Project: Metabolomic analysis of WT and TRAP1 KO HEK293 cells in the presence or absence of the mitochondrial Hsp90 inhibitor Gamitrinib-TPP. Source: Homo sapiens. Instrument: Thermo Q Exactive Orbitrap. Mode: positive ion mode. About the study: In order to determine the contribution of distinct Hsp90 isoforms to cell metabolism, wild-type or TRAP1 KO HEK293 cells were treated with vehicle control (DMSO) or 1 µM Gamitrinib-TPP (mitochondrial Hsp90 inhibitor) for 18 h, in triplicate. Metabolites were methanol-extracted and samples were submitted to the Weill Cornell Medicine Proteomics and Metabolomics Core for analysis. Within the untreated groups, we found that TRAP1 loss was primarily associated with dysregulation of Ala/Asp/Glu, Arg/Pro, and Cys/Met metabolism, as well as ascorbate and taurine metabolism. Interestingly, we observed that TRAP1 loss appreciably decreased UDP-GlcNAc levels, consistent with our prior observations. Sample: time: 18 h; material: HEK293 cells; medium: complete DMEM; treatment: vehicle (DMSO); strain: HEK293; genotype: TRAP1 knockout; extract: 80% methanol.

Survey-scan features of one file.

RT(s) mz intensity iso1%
426 154.086 2.4e4 -
426 172.097 2.0e4 -
426 153.138 1.9e4 -
426 421.137 1.8e4 -
426 213.123 1.6e4 -
426 184.133 1.5e4 -
426 108.056 1.5e4 -
427 148.042 1.0e5 -
427 148.097 9.9e4 -
427 132.065 8.0e4 -
427 191.048 4.3e4 -
427 166.100 4.0e4 -
427 243.170 3.4e4 -
427 174.112 3.2e4 -
427 134.060 2.3e4 -
427 331.988 1.9e4 -
427 79.054 1.8e4 -
427 235.080 1.8e4 -
427 143.118 1.7e4 -
429 139.098 1.1e5 -
429 133.099 6.0e4 -
429 96.056 3.0e4 -
429 237.087 2.8e4 -
429 245.149 2.8e4 -
429 188.068 2.6e4 -
429 87.055 2.2e4 -
429 233.149 1.7e4 -
429 202.144 1.6e4 -
429 128.082 1.4e4 -
430 164.071 4.8e4 -
430 194.085 3.5e4 -
430 370.154 2.4e4 -
430 200.997 2.1e4 -
430 215.076 1.8e4 -
430 187.144 1.6e4 -
431 106.086 1.0e5 -
431 160.097 5.0e4 -
431 357.109 3.6e4 -
431 335.127 2.9e4 -
431 439.112 2.5e4 -
431 183.113 2.1e4 -
431 153.065 2.0e4 -
432 200.176 2.4e5 14
432 363.126 1.2e5 16
432 134.027 5.9e4 -
432 177.991 3.2e4 -
432 376.154 3.2e4 -
432 133.063 2.2e4 -
432 261.121 2.2e4 -
432 149.071 2.0e4 -
432 129.128 1.6e4 -
434 215.139 5.5e4 -
434 132.089 5.3e4 -
434 175.119 5.2e4 -
434 89.071 3.8e4 -
434 157.134 3.3e4 -
434 147.113 2.6e4 -
434 293.128 2.0e4 -
435 79.990 5.5e4 -
435 348.174 2.2e4 -
436 192.040 1.1e5 -
436 342.170 9.4e4 -
436 364.151 8.2e4 -
436 177.069 7.2e4 -
436 261.043 5.8e4 -
436 205.120 5.2e4 -
436 85.028 4.8e4 -
436 162.076 4.1e4 -
436 454.004 3.0e4 -
436 345.186 2.9e4 -
436 169.097 2.7e4 -
436 147.998 2.2e4 -
436 207.081 2.2e4 -
436 383.146 2.0e4 -
436 387.153 2.0e4 -
436 167.101 1.9e4 -
437 329.142 1.8e5 16
437 255.119 8.8e4 -
437 204.136 5.9e4 -
437 405.128 4.7e4 -
437 250.051 3.8e4 -
437 476.201 3.0e4 -
437 112.087 2.4e4 -
437 222.112 2.0e4 -
439 271.096 1.1e5 -
439 217.092 9.4e4 -
439 417.158 5.7e4 -
439 75.031 3.2e4 -
439 361.164 3.0e4 -
439 145.050 2.6e4 -
439 127.112 2.4e4 -
439 438.242 2.3e4 -
439 221.115 2.3e4 -
439 294.082 2.1e4 -
439 127.123 1.9e4 -
440 202.107 2.0e5 -
440 307.043 1.9e5 7
440 258.074 1.7e5 -
440 140.002 1.4e5 -
440 132.110 1.4e5 -
